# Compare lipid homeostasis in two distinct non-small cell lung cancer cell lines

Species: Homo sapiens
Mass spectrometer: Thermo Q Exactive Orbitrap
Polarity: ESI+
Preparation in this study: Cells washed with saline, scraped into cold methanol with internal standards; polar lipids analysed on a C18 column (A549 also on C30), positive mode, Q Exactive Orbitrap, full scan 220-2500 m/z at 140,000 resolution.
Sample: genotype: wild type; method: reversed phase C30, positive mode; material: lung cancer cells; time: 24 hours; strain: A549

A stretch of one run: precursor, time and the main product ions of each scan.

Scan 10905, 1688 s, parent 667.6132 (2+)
(95.0852,5%) / (100.1120,51%) / (101.1154,15%) / (105.0698,96%) / (117.0699,13%) / (117.1386,11%) / (122.0963,8%) / (131.0854,19%) / (145.1008,9%) / (355.2982,9%) / (365.3612,6%) / (366.3633,6%) / (367.3737,9%) / (381.3836,14%) / (382.3867,31%) / (383.3936,33%) / (384.3256,46%) / (384.4008,28%) / (385.4059,19%) / (386.3409,100%) / (401.3522,6%) / (649.6501,42%)

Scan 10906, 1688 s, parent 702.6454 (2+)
(95.0853,3%) / (105.0698,34%) / (106.0731,6%) / (117.0697,17%) / (118.0732,5%) / (122.0963,4%) / (131.0853,23%) / (132.0886,5%) / (145.1011,6%) / (159.1167,4%) / (173.1321,3%) / (187.1486,4%) / (355.2994,10%) / (356.3031,12%) / (358.3102,11%) / (367.2984,5%) / (368.3022,4%) / (384.3254,77%) / (385.3288,100%) / (401.3522,33%) / (402.3554,43%) / (666.6010,14%)

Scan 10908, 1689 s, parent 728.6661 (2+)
(60.0809,4%) / (62.2838,3%) / (68.0798,3%) / (71.6366,3%) / (83.0859,4%) / (105.0697,34%) / (117.0699,8%) / (122.0961,8%) / (129.7229,3%) / (131.0855,19%) / (145.1012,10%) / (173.1325,6%) / (174.4862,4%) / (237.8478,4%) / (355.2981,10%) / (367.3009,5%) / (382.3867,6%) / (384.3255,100%) / (386.3405,30%) / (401.3517,36%) / (403.3679,5%) / (665.5995,8%)

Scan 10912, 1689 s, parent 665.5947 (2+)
(55.0544,2%) / (59.0492,1%) / (71.0854,1%) / (83.0854,4%) / (85.1012,1%) / (95.0852,2%) / (97.1012,1%) / (100.1119,96%) / (105.0701,2%) / (109.1011,1%) / (117.0698,1%) / (117.1384,22%) / (274.6664,1%) / (364.3564,24%) / (366.3725,24%) / (381.3112,2%) / (381.3833,94%) / (383.3990,100%) / (384.3254,5%) / (555.4896,1%) / (629.6414,1%) / (647.6441,72%)

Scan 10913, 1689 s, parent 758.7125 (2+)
(58.0653,10%) / (66.5312,2%) / (74.0964,100%) / (74.7737,3%) / (105.0697,23%) / (117.0700,7%) / (122.0967,3%) / (131.0854,7%) / (146.3665,3%) / (157.1966,2%) / (160.2125,2%) / (206.1889,3%) / (241.0646,3%) / (355.2985,7%) / (384.3251,41%) / (386.3404,11%) / (401.3510,23%) / (410.3480,3%) / (414.3731,36%) / (431.3982,11%) / (439.7263,3%) / (695.6361,3%)

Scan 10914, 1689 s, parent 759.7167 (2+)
(58.0653,4%) / (59.0606,100%) / (63.4229,4%) / (74.0964,86%) / (97.9315,6%) / (105.0697,18%) / (117.8190,4%) / (122.0964,6%) / (131.0856,7%) / (138.7948,4%) / (307.7996,5%) / (333.0238,4%) / (384.3267,20%) / (385.3266,20%) / (386.3423,8%) / (387.3470,6%) / (401.3515,9%) / (402.3557,12%) / (414.3729,13%) / (415.3768,22%) / (505.1384,5%) / (767.5959,5%)

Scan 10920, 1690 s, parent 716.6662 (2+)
(59.0494,4%) / (60.0809,4%) / (95.0856,4%) / (105.0698,57%) / (117.0699,9%) / (122.0963,11%) / (131.0853,13%) / (145.1010,6%) / (187.1481,4%) / (355.2970,8%) / (358.3093,23%) / (372.3277,5%) / (375.3368,4%) / (384.3255,73%) / (386.3411,100%) / (387.3433,5%) / (388.3459,4%) / (401.3520,33%) / (403.3698,23%) / (576.7108,3%) / (634.8365,3%) / (667.6112,7%)

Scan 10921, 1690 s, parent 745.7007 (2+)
(60.0809,11%) / (105.0698,36%) / (106.0732,7%) / (117.0697,8%) / (122.0966,5%) / (131.0854,13%) / (143.0853,3%) / (145.1013,8%) / (187.1484,4%) / (355.2996,12%) / (356.2991,4%) / (367.2971,4%) / (384.3253,100%) / (385.3275,21%) / (386.3406,28%) / (387.3449,36%) / (401.3521,54%) / (402.3545,13%) / (403.3682,7%) / (404.3691,9%) / (665.5967,14%) / (668.6136,5%)

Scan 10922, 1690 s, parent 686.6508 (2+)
(105.0697,90%) / (106.0731,16%) / (109.1011,3%) / (117.0695,12%) / (118.0729,4%) / (122.0962,9%) / (131.0851,17%) / (132.0889,4%) / (145.1012,6%) / (173.1328,3%) / (355.2991,5%) / (356.3003,7%) / (368.3031,3%) / (384.3250,35%) / (385.3292,50%) / (386.3410,79%) / (387.3445,100%) / (401.3529,9%) / (402.3544,13%) / (403.3680,10%) / (404.3698,13%) / (668.6110,4%)

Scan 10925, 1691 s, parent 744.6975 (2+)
(58.0652,4%) / (59.0606,11%) / (60.0558,6%) / (60.0810,18%) / (105.0698,51%) / (117.0695,9%) / (122.0962,8%) / (131.0853,14%) / (143.0855,4%) / (145.1013,7%) / (157.1013,3%) / (355.2993,12%) / (367.2990,4%) / (382.3102,6%) / (384.3257,74%) / (386.3412,100%) / (399.3362,5%) / (400.3609,4%) / (401.3524,42%) / (403.3678,31%) / (663.5848,4%) / (667.6110,9%)

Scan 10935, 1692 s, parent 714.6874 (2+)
(58.0651,4%) / (81.0698,3%) / (105.0698,76%) / (106.0732,9%) / (117.0698,7%) / (122.0964,9%) / (131.0854,8%) / (214.6183,2%) / (218.5588,3%) / (358.3085,6%) / (384.3252,21%) / (385.3293,19%) / (386.3410,100%) / (387.3444,7%) / (401.3516,5%) / (402.3559,4%) / (403.3675,20%) / (414.3713,27%) / (415.3757,38%) / (432.4027,3%) / (438.4160,3%) / (483.4196,3%)

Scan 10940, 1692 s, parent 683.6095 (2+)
(69.0700,5%) / (83.0854,6%) / (100.1120,51%) / (101.1152,14%) / (105.0698,38%) / (117.0696,18%) / (117.1387,10%) / (131.0857,23%) / (145.1008,8%) / (187.1487,6%) / (355.2993,14%) / (364.3579,10%) / (365.3595,20%) / (366.3632,10%) / (381.3825,39%) / (382.3863,77%) / (383.3895,50%) / (384.3255,100%) / (386.3419,5%) / (401.3521,33%) / (645.6309,5%) / (647.6350,75%)

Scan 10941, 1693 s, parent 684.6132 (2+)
(100.1118,25%) / (101.1152,9%) / (105.0698,49%) / (106.0732,7%) / (117.0699,25%) / (122.0965,6%) / (131.0855,31%) / (145.1012,11%) / (355.2995,15%) / (356.3012,15%) / (365.3591,7%) / (381.3836,11%) / (382.3860,36%) / (383.3902,34%) / (384.3252,70%) / (384.3939,18%) / (385.3286,100%) / (386.3408,17%) / (387.3423,6%) / (401.3526,22%) / (402.3549,26%) / (648.6390,40%)

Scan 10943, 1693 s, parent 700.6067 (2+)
(55.0180,10%) / (89.0056,10%) / (105.0697,100%) / (106.0727,10%) / (117.0699,14%) / (122.0965,12%) / (131.0854,19%) / (143.0163,22%) / (181.6194,8%) / (358.3089,13%) / (382.3094,21%) / (383.3131,20%) / (384.3257,64%) / (385.3288,52%) / (386.3402,53%) / (399.3364,14%) / (400.3506,19%) / (401.3535,28%) / (402.3539,18%) / (417.3484,15%) / (418.3501,12%) / (664.5788,10%)

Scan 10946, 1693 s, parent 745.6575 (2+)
(60.0558,5%) / (60.0809,8%) / (105.0698,42%) / (106.0732,4%) / (117.0699,14%) / (122.0964,7%) / (131.0851,13%) / (145.1008,5%) / (173.1313,4%) / (187.1476,3%) / (355.2993,13%) / (367.2983,6%) / (384.3255,100%) / (385.3287,29%) / (386.3421,26%) / (387.3444,40%) / (401.3519,62%) / (402.3561,15%) / (403.3677,8%) / (404.3721,9%) / (665.5972,22%) / (668.6137,6%)

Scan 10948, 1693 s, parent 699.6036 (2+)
(81.0698,5%) / (95.0854,5%) / (105.0698,70%) / (117.0698,16%) / (122.0964,14%) / (131.0853,19%) / (143.0859,9%) / (145.1012,9%) / (183.1179,4%) / (185.1322,8%) / (213.1634,4%) / (355.2986,12%) / (367.2990,7%) / (382.3091,30%) / (384.3255,100%) / (386.3418,5%) / (399.3369,27%) / (400.3162,9%) / (400.3618,21%) / (401.3520,35%) / (417.3419,14%) / (663.5735,8%)

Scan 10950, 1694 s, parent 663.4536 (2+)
(57.0700,7%) / (69.6948,3%) / (100.1120,34%) / (111.2806,3%) / (117.1384,9%) / (118.5766,3%) / (121.1705,3%) / (173.6820,4%) / (327.0767,3%) / (364.3557,15%) / (381.3838,71%) / (383.1409,20%) / (383.3981,3%) / (439.1451,3%) / (439.2030,53%) / (495.2656,100%) / (505.2848,3%) / (551.3277,41%) / (607.3876,11%) / (617.1607,3%) / (642.1163,3%) / (645.6261,18%)

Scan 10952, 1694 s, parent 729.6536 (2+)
(95.0854,5%) / (105.0698,52%) / (117.0700,24%) / (122.0963,8%) / (131.0855,37%) / (143.0853,6%) / (145.1008,12%) / (173.1316,5%) / (201.1641,8%) / (355.2983,9%) / (367.2998,5%) / (383.3300,10%) / (384.3258,100%) / (385.3284,18%) / (386.3409,40%) / (387.3441,7%) / (401.3526,48%) / (402.3534,7%) / (403.3694,8%) / (412.3571,72%) / (429.3835,26%) / (693.6229,4%)

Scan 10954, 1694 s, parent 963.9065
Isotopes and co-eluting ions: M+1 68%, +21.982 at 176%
(100.1119,37%) / (117.1386,5%) / (206.0096,2%) / (215.0279,1%) / (253.1629,1%) / (301.3285,2%) / (309.1755,2%) / (364.3568,23%) / (381.3832,100%) / (399.7424,2%) / (645.6281,76%) / (661.3749,2%) / (946.9016,2%)

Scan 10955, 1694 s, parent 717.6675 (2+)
(105.0698,100%) / (106.0731,7%) / (117.0697,16%) / (122.0964,22%) / (131.0854,22%) / (143.0851,8%) / (145.1010,11%) / (159.1166,6%) / (355.2970,17%) / (359.3136,8%) / (372.3256,25%) / (382.3105,20%) / (384.3254,93%) / (385.3290,19%) / (386.3417,24%) / (387.3426,27%) / (399.3349,19%) / (400.3193,16%) / (401.3520,34%) / (402.3554,9%) / (417.3466,26%) / (663.5789,8%)

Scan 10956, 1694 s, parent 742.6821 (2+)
(52.3134,5%) / (56.1387,6%) / (58.0653,86%) / (74.0964,22%) / (81.4885,6%) / (91.9915,6%) / (104.2577,6%) / (105.0697,43%) / (117.5894,7%) / (131.0856,9%) / (222.4540,6%) / (355.2960,10%) / (355.7999,7%) / (384.3251,74%) / (386.3411,100%) / (389.7236,6%) / (401.3527,36%) / (403.3678,23%) / (414.3705,9%) / (448.5735,7%) / (698.0212,9%) / (698.5330,8%)

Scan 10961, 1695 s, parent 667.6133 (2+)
(100.1121,57%) / (101.1153,13%) / (105.0698,92%) / (117.0697,14%) / (117.1385,13%) / (122.0964,9%) / (131.0856,19%) / (145.1012,7%) / (355.2980,6%) / (365.3613,6%) / (366.3676,6%) / (367.3745,9%) / (368.3792,6%) / (381.3827,15%) / (382.3864,29%) / (383.3930,36%) / (384.3262,49%) / (384.4011,32%) / (385.4054,24%) / (386.3412,100%) / (401.3518,6%) / (649.6505,45%)

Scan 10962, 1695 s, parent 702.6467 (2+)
(105.0698,32%) / (106.0732,5%) / (117.0697,16%) / (118.0730,4%) / (122.0961,6%) / (131.0853,22%) / (132.0884,5%) / (143.0857,3%) / (145.1008,7%) / (159.1168,3%) / (173.1322,4%) / (187.1484,3%) / (355.2989,11%) / (356.3024,13%) / (358.3098,10%) / (367.2984,4%) / (368.3023,6%) / (384.3255,75%) / (385.3287,100%) / (401.3522,34%) / (402.3556,47%) / (666.5977,13%)

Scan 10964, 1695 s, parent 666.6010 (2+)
(55.0544,2%) / (72.7426,1%) / (83.0853,4%) / (100.1119,100%) / (101.1153,17%) / (105.0700,3%) / (117.0697,2%) / (117.1385,19%) / (118.1422,3%) / (131.0851,1%) / (179.8785,1%) / (364.3573,11%) / (365.3599,16%) / (366.3723,14%) / (367.3763,15%) / (381.3836,47%) / (382.3865,67%) / (383.3992,48%) / (384.3245,4%) / (384.4022,63%) / (385.3289,3%) / (648.6475,79%)

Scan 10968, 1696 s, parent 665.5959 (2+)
(55.0545,2%) / (59.0494,2%) / (83.0853,4%) / (100.1120,98%) / (105.0697,3%) / (117.0694,1%) / (117.1386,19%) / (121.0503,1%) / (131.0855,2%) / (141.0291,1%) / (178.8022,1%) / (207.6355,1%) / (262.0277,1%) / (264.4550,1%) / (294.2764,2%) / (364.3564,22%) / (366.3726,23%) / (381.3831,100%) / (383.3991,98%) / (384.3238,5%) / (578.8480,1%) / (647.6440,65%)

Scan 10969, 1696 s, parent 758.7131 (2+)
(58.0653,12%) / (74.0964,100%) / (89.8285,3%) / (91.9918,5%) / (96.9312,3%) / (105.0697,29%) / (117.0696,5%) / (131.0854,9%) / (213.7645,3%) / (262.9068,3%) / (283.2037,3%) / (355.2990,9%) / (367.2982,4%) / (384.3254,42%) / (386.3437,14%) / (386.3862,4%) / (401.3524,24%) / (412.3548,5%) / (414.3730,36%) / (431.3992,9%) / (665.5970,4%) / (709.2195,4%)

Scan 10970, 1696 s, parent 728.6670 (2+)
(73.3635,4%) / (81.0698,4%) / (100.1118,5%) / (105.0698,33%) / (117.0697,10%) / (122.0960,7%) / (131.0852,19%) / (143.0853,5%) / (145.1008,5%) / (173.1329,4%) / (238.9755,4%) / (355.2988,12%) / (367.2958,7%) / (382.3848,6%) / (383.3922,5%) / (384.3257,100%) / (386.3410,32%) / (401.3531,50%) / (403.3699,4%) / (527.8135,4%) / (647.6330,6%) / (665.5931,11%)

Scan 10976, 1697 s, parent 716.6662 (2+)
(60.0809,4%) / (68.1004,3%) / (97.1008,3%) / (105.0698,62%) / (117.0697,11%) / (122.0961,9%) / (131.0857,12%) / (144.1751,3%) / (145.1012,9%) / (159.1162,4%) / (355.2988,14%) / (358.3102,23%) / (372.3223,4%) / (375.3374,3%) / (384.3253,78%) / (386.3412,100%) / (387.3436,8%) / (388.3472,6%) / (401.3525,35%) / (403.3676,25%) / (416.3788,3%) / (667.6124,10%)

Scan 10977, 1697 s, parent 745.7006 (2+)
(59.0606,3%) / (60.0809,9%) / (105.0698,40%) / (106.0733,5%) / (117.0698,16%) / (122.0962,4%) / (131.0855,16%) / (145.1013,8%) / (201.1634,4%) / (355.2991,12%) / (356.3020,4%) / (367.2993,5%) / (384.3255,100%) / (385.3292,33%) / (386.3415,39%) / (387.3447,43%) / (401.3016,4%) / (401.3527,64%) / (402.3555,14%) / (403.3676,9%) / (404.3703,10%) / (665.5992,16%)

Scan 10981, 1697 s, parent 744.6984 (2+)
(59.0492,4%) / (59.0606,13%) / (60.0557,7%) / (60.0809,14%) / (81.0696,3%) / (105.0698,45%) / (117.0699,9%) / (122.0965,7%) / (131.0856,13%) / (145.1006,4%) / (187.1471,3%) / (355.2986,12%) / (367.2976,5%) / (382.3110,5%) / (384.3259,71%) / (386.3413,100%) / (399.3361,4%) / (400.3589,5%) / (401.3521,38%) / (403.3684,26%) / (663.5822,4%) / (667.6119,8%)

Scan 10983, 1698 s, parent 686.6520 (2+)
(97.1010,3%) / (105.0698,88%) / (106.0731,21%) / (117.0699,13%) / (118.0733,3%) / (122.0964,9%) / (131.0854,18%) / (132.0889,5%) / (144.0880,3%) / (145.1010,8%) / (355.2989,5%) / (356.3045,10%) / (368.3029,3%) / (384.3258,36%) / (385.3288,51%) / (386.3412,86%) / (387.3443,100%) / (401.3514,15%) / (402.3554,17%) / (403.3680,13%) / (404.3716,12%) / (668.6172,3%)

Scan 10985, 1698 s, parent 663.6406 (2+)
(57.0702,6%) / (81.7939,3%) / (83.4151,3%) / (100.1120,41%) / (117.1383,10%) / (120.1665,3%) / (143.7768,3%) / (327.0795,4%) / (364.3556,18%) / (381.3829,73%) / (383.1403,25%) / (383.3945,5%) / (439.2021,54%) / (460.1487,3%) / (467.2332,3%) / (495.2657,100%) / (535.2059,3%) / (551.3286,40%) / (587.2919,3%) / (607.3875,11%) / (626.2705,3%) / (645.6281,23%)

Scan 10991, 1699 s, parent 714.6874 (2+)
(58.0653,6%) / (74.0967,3%) / (105.0697,80%) / (106.0730,8%) / (117.0696,5%) / (122.0964,9%) / (131.0855,7%) / (145.1010,5%) / (355.2967,4%) / (356.3040,4%) / (358.3116,3%) / (384.3261,18%) / (385.3300,16%) / (386.3410,100%) / (387.3437,5%) / (401.3508,9%) / (402.3559,4%) / (403.3678,15%) / (414.3723,27%) / (415.3756,36%) / (431.4005,4%) / (432.3992,4%)

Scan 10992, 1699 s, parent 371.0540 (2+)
(57.0701,6%) / (71.0855,7%) / (83.0488,2%) / (84.0801,2%) / (91.0574,2%) / (101.0595,14%) / (111.0439,18%) / (116.9678,47%) / (118.9835,4%) / (129.0544,29%) / (134.9787,2%) / (147.0648,16%) / (159.0147,2%) / (184.8564,3%) / (192.8972,2%) / (195.0358,100%) / (268.2607,2%) / (268.9490,9%) / (310.9960,5%) / (325.3291,4%) / (329.0072,5%) / (329.1569,3%)

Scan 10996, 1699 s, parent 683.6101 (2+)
(100.1120,53%) / (101.1154,15%) / (105.0697,36%) / (117.0697,16%) / (117.1384,13%) / (118.1421,4%) / (122.0961,5%) / (131.0855,22%) / (145.1009,10%) / (201.1637,5%) / (355.2984,13%) / (364.3563,7%) / (365.3599,15%) / (366.3618,12%) / (367.2976,6%) / (381.3824,33%) / (382.3867,76%) / (383.3899,51%) / (384.3253,100%) / (386.3420,5%) / (401.3522,32%) / (647.6346,87%)

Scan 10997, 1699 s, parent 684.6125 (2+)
(81.0699,8%) / (100.1119,29%) / (101.1152,16%) / (105.0698,58%) / (106.0732,11%) / (117.0698,25%) / (131.0854,37%) / (132.0888,13%) / (145.1013,11%) / (355.2986,15%) / (356.3016,12%) / (365.3599,8%) / (381.3836,13%) / (382.3875,39%) / (383.3905,44%) / (384.3251,86%) / (384.3903,15%) / (385.3287,100%) / (386.3422,26%) / (401.3532,23%) / (402.3563,32%) / (648.6384,47%)

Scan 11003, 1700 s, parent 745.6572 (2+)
(59.0492,5%) / (59.0604,4%) / (60.0557,7%) / (60.0808,8%) / (91.9909,5%) / (105.0699,41%) / (106.0728,4%) / (117.0698,12%) / (122.0960,9%) / (131.0853,18%) / (145.1011,6%) / (355.3001,11%) / (384.3259,100%) / (385.3304,29%) / (386.3407,36%) / (387.3446,41%) / (401.3525,69%) / (402.3556,15%) / (403.3649,7%) / (404.3703,11%) / (665.5985,17%) / (668.6121,7%)

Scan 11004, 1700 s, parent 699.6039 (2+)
(57.0699,6%) / (71.0857,6%) / (95.0853,6%) / (97.1007,5%) / (105.0002,8%) / (105.0698,77%) / (117.0698,13%) / (121.1015,5%) / (122.0963,20%) / (131.0854,22%) / (145.1010,10%) / (171.1167,5%) / (355.2984,14%) / (382.3092,36%) / (382.3864,5%) / (384.3256,100%) / (399.3370,30%) / (400.3121,7%) / (400.3611,24%) / (401.3524,35%) / (417.3442,19%) / (663.5787,12%)

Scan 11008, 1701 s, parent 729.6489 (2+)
(81.0700,5%) / (105.0698,54%) / (117.0698,27%) / (122.0963,8%) / (131.0855,29%) / (143.0853,5%) / (145.1016,14%) / (159.1162,6%) / (173.1324,7%) / (201.1635,6%) / (355.2998,14%) / (383.3293,10%) / (384.3256,100%) / (385.3288,19%) / (386.3413,35%) / (387.3437,7%) / (401.3526,42%) / (402.3562,6%) / (403.3660,8%) / (412.3575,75%) / (429.3834,32%) / (693.6216,10%)

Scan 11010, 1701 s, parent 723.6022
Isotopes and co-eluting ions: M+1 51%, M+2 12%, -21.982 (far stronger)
(59.0492,4%) / (59.0605,5%) / (88.9642,2%) / (113.0934,2%) / (227.2176,2%) / (337.2263,2%) / (346.8516,2%) / (537.8187,2%) / (696.1396,2%) / (723.6001,100%)

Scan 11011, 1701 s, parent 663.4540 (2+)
(57.0701,6%) / (68.0348,3%) / (68.0647,3%) / (73.0156,3%) / (88.9126,3%) / (100.1120,33%) / (117.1384,7%) / (121.1832,3%) / (130.5321,3%) / (144.1444,3%) / (185.4022,3%) / (229.5876,3%) / (327.0773,4%) / (364.3579,17%) / (381.3833,70%) / (383.1398,23%) / (439.2031,55%) / (495.2658,100%) / (551.3279,47%) / (607.3888,6%) / (645.6254,19%) / (684.6902,4%)

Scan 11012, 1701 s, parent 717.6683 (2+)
(105.0698,97%) / (106.0732,7%) / (117.0696,20%) / (122.0964,17%) / (131.0854,24%) / (143.0855,8%) / (145.1010,11%) / (355.2997,17%) / (358.3094,7%) / (372.3260,31%) / (382.3096,25%) / (384.3255,100%) / (385.3297,18%) / (386.3407,28%) / (387.3446,29%) / (399.3368,23%) / (400.3215,15%) / (401.3516,38%) / (402.3564,8%) / (404.3707,9%) / (417.3462,33%) / (663.5782,8%)

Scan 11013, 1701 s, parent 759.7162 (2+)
(58.0652,6%) / (59.0605,100%) / (74.0964,70%) / (75.0995,4%) / (105.0699,17%) / (105.6020,4%) / (122.0963,6%) / (131.0860,7%) / (143.8979,4%) / (168.5665,4%) / (174.6209,5%) / (251.6498,5%) / (384.3257,21%) / (385.3295,22%) / (387.3457,5%) / (401.3504,8%) / (402.3566,10%) / (414.3734,10%) / (415.3777,19%) / (432.4026,6%) / (657.5573,5%) / (687.7197,5%)

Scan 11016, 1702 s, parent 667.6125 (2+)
(95.0853,5%) / (100.1119,46%) / (101.1154,13%) / (105.0697,89%) / (117.0699,15%) / (117.1387,6%) / (122.0963,7%) / (131.0855,15%) / (145.1010,7%) / (355.2992,9%) / (365.3593,9%) / (366.3656,6%) / (367.3738,11%) / (381.3811,13%) / (382.3856,32%) / (383.3932,32%) / (384.3264,42%) / (384.4016,28%) / (385.4052,21%) / (386.3408,100%) / (401.3542,4%) / (649.6486,43%)

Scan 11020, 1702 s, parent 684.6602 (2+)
(83.0854,9%) / (100.1120,34%) / (101.1154,9%) / (105.0697,60%) / (106.0729,10%) / (117.0698,31%) / (131.0853,29%) / (145.1006,11%) / (355.2989,15%) / (356.3019,13%) / (366.3645,9%) / (368.3007,7%) / (381.3824,10%) / (382.3867,34%) / (383.3891,45%) / (384.3250,88%) / (384.3908,17%) / (385.3287,100%) / (386.3412,26%) / (401.3534,24%) / (402.3554,32%) / (648.6386,38%)

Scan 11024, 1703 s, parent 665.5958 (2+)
(55.0544,2%) / (58.1102,1%) / (81.0698,1%) / (83.0854,5%) / (85.1016,1%) / (100.1119,90%) / (105.0698,2%) / (112.8869,1%) / (117.1384,19%) / (118.7709,1%) / (131.0853,2%) / (345.7833,1%) / (364.3568,21%) / (366.3273,2%) / (366.3719,26%) / (381.3832,96%) / (383.3989,100%) / (384.3250,4%) / (394.9879,1%) / (647.6438,65%)

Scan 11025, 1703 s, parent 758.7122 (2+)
(58.0652,9%) / (74.0963,100%) / (105.0699,21%) / (117.0697,5%) / (122.0963,4%) / (129.8280,3%) / (130.3795,3%) / (131.0857,6%) / (145.1011,3%) / (271.7405,3%) / (321.8788,3%) / (336.8677,3%) / (353.3752,3%) / (355.2990,6%) / (356.0313,3%) / (384.3256,43%) / (386.3403,12%) / (401.3518,23%) / (414.3720,41%) / (431.3990,8%) / (595.1003,3%) / (665.6033,3%)

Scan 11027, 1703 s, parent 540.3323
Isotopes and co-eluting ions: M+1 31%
(77.9393,74%) / (354.7844,83%) / (356.2517,100%) / (390.2295,96%)

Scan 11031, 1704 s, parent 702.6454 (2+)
(105.0698,34%) / (106.0731,6%) / (117.0697,18%) / (122.0963,5%) / (131.0853,24%) / (132.0887,6%) / (143.0855,5%) / (145.1011,10%) / (159.1169,5%) / (171.1167,4%) / (173.1325,4%) / (187.1479,5%) / (355.2990,13%) / (356.3012,13%) / (358.3122,8%) / (367.2987,4%) / (368.3018,5%) / (384.3255,79%) / (385.3290,100%) / (401.3522,34%) / (402.3555,45%) / (666.5975,12%)

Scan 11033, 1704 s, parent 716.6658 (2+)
(59.0605,4%) / (60.0809,4%) / (91.9983,4%) / (105.0698,58%) / (117.0698,8%) / (122.0964,8%) / (131.0855,13%) / (145.1009,5%) / (187.1488,3%) / (272.5408,3%) / (355.2969,11%) / (358.3096,15%) / (372.3246,6%) / (375.3356,4%) / (384.3250,78%) / (386.3410,100%) / (387.3444,6%) / (388.3473,3%) / (401.3513,28%) / (403.3677,25%) / (667.6085,7%) / (695.6363,3%)

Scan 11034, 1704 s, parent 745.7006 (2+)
(59.0492,4%) / (59.0606,4%) / (60.0557,5%) / (60.0810,10%) / (83.0853,4%) / (105.0698,37%) / (106.0733,5%) / (117.0697,10%) / (122.0961,8%) / (131.0854,13%) / (145.1014,4%) / (355.2986,15%) / (384.3255,100%) / (385.3292,29%) / (386.3414,31%) / (387.3446,35%) / (401.3527,60%) / (402.3566,14%) / (403.3657,11%) / (404.3723,10%) / (665.5955,15%) / (668.6109,5%)

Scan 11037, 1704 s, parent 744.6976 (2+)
(58.0653,3%) / (59.0492,4%) / (59.0605,13%) / (60.0557,7%) / (60.0810,16%) / (105.0698,44%) / (117.0697,8%) / (122.0958,9%) / (131.0854,12%) / (145.1010,5%) / (159.1169,2%) / (187.1470,3%) / (355.2997,11%) / (382.3095,5%) / (384.3254,71%) / (386.3412,100%) / (399.3368,5%) / (400.3586,3%) / (401.3526,35%) / (403.3669,24%) / (417.3451,2%) / (667.6154,10%)

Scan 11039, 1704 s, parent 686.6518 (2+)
(83.0855,3%) / (95.0854,3%) / (105.0698,92%) / (106.0732,21%) / (117.0697,14%) / (118.0731,4%) / (122.0961,11%) / (131.0855,16%) / (132.0890,5%) / (145.1009,5%) / (159.1171,3%) / (355.2988,6%) / (356.3025,7%) / (384.3257,37%) / (385.3288,49%) / (386.3410,85%) / (387.3442,100%) / (401.3504,9%) / (402.3549,15%) / (403.3674,11%) / (404.3710,15%) / (668.6125,5%)

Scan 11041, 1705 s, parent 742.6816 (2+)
(58.0653,88%) / (59.0605,7%) / (66.6664,4%) / (74.0962,19%) / (86.5947,5%) / (100.1119,7%) / (105.0699,43%) / (129.1404,5%) / (131.0857,12%) / (147.5949,5%) / (340.6913,6%) / (355.2990,12%) / (384.3244,72%) / (386.3410,100%) / (401.3518,26%) / (403.3682,24%) / (414.3723,6%) / (561.2569,7%) / (667.6031,11%)

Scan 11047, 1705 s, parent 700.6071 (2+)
(55.0179,13%) / (105.0697,100%) / (106.0733,15%) / (115.0212,10%) / (117.0698,20%) / (122.0961,16%) / (131.0855,30%) / (143.0160,29%) / (145.1011,21%) / (355.2986,12%) / (358.3085,9%) / (382.3107,18%) / (383.3123,17%) / (384.3261,76%) / (385.3276,68%) / (386.3404,74%) / (399.3339,16%) / (400.3469,13%) / (401.3561,48%) / (402.3555,21%) / (418.3463,18%) / (682.6033,10%)

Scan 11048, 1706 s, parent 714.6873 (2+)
(58.0654,5%) / (74.0963,3%) / (95.0854,4%) / (105.0697,76%) / (106.0732,6%) / (117.0698,7%) / (122.0963,6%) / (131.0856,10%) / (145.1008,3%) / (275.6715,2%) / (358.3118,4%) / (384.3250,18%) / (385.3288,16%) / (386.3410,100%) / (387.3477,4%) / (401.3510,7%) / (402.3540,7%) / (403.3678,16%) / (414.3723,26%) / (415.3758,30%) / (432.4034,4%) / (499.6369,2%)

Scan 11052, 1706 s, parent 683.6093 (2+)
(100.1118,50%) / (101.1152,14%) / (105.0698,30%) / (117.0698,16%) / (117.1385,11%) / (122.0961,4%) / (131.0853,20%) / (145.1013,9%) / (159.1165,4%) / (215.1791,4%) / (355.2997,15%) / (364.3543,9%) / (365.3599,18%) / (366.3631,10%) / (367.2974,4%) / (381.3835,34%) / (382.3862,69%) / (383.3897,50%) / (384.3253,100%) / (386.3398,5%) / (401.3522,30%) / (647.6349,68%)

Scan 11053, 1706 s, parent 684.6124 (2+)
(83.0853,8%) / (100.1120,30%) / (101.1153,8%) / (105.0698,62%) / (106.0730,8%) / (117.0700,25%) / (131.0856,33%) / (132.0891,7%) / (145.1011,12%) / (355.2999,12%) / (356.3025,14%) / (366.3635,9%) / (381.3831,9%) / (382.3866,33%) / (383.3893,38%) / (384.3256,76%) / (384.3923,19%) / (385.3290,100%) / (386.3417,14%) / (401.3516,24%) / (402.3560,34%) / (648.6381,36%)

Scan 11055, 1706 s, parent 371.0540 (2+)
(55.0545,2%) / (57.0699,5%) / (71.0855,7%) / (83.0491,2%) / (91.0574,2%) / (101.0595,14%) / (111.0439,19%) / (116.9678,49%) / (118.9835,3%) / (129.0545,27%) / (134.9789,2%) / (147.0650,16%) / (159.0149,2%) / (184.8556,4%) / (192.8968,3%) / (195.0359,100%) / (199.1875,2%) / (268.9491,10%) / (310.9961,5%) / (325.3289,5%) / (329.0065,5%) / (329.1575,3%)

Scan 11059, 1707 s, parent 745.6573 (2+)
(59.0605,5%) / (60.0558,6%) / (60.0809,10%) / (105.0697,41%) / (106.0732,8%) / (117.0698,13%) / (122.0962,8%) / (131.0851,19%) / (145.1009,8%) / (159.1165,5%) / (355.2971,13%) / (367.2982,6%) / (384.2765,5%) / (384.3253,100%) / (385.3276,30%) / (386.3416,39%) / (387.3445,41%) / (401.3524,69%) / (402.3563,16%) / (403.3680,11%) / (404.3695,14%) / (665.5957,22%)

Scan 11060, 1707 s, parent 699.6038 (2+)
(81.0698,6%) / (105.0698,87%) / (109.1008,5%) / (117.0698,22%) / (122.0959,19%) / (131.0855,26%) / (143.0853,9%) / (145.1009,13%) / (159.1158,6%) / (171.1170,5%) / (187.1470,5%) / (353.2830,7%) / (355.2988,19%) / (365.2841,7%) / (382.3092,40%) / (384.3253,100%) / (399.3360,29%) / (400.3177,11%) / (400.3628,22%) / (401.3517,33%) / (417.3444,18%) / (663.5792,12%)

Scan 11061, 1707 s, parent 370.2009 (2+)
(70.0651,2%) / (78.6168,1%) / (84.0806,7%) / (86.0599,3%) / (91.9976,1%) / (96.0807,2%) / (107.0491,2%) / (110.0962,2%) / (126.0910,2%) / (133.0648,2%) / (145.0647,2%) / (161.0592,1%) / (197.4933,1%) / (198.1842,2%) / (199.1882,3%) / (222.1121,2%) / (228.0839,1%) / (324.3260,2%) / (325.3300,6%) / (328.1534,10%) / (352.1906,3%) / (370.2006,100%)

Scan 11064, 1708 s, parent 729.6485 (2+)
(95.0854,6%) / (105.0698,59%) / (117.0698,29%) / (122.0966,8%) / (131.0855,34%) / (145.1011,10%) / (159.1165,6%) / (173.1321,7%) / (215.1805,6%) / (355.3002,14%) / (367.2973,7%) / (383.3290,8%) / (384.3257,100%) / (385.3307,19%) / (386.3409,34%) / (387.3444,11%) / (401.3517,44%) / (402.3559,8%) / (403.3665,9%) / (412.3567,75%) / (429.3825,27%) / (693.6271,7%)
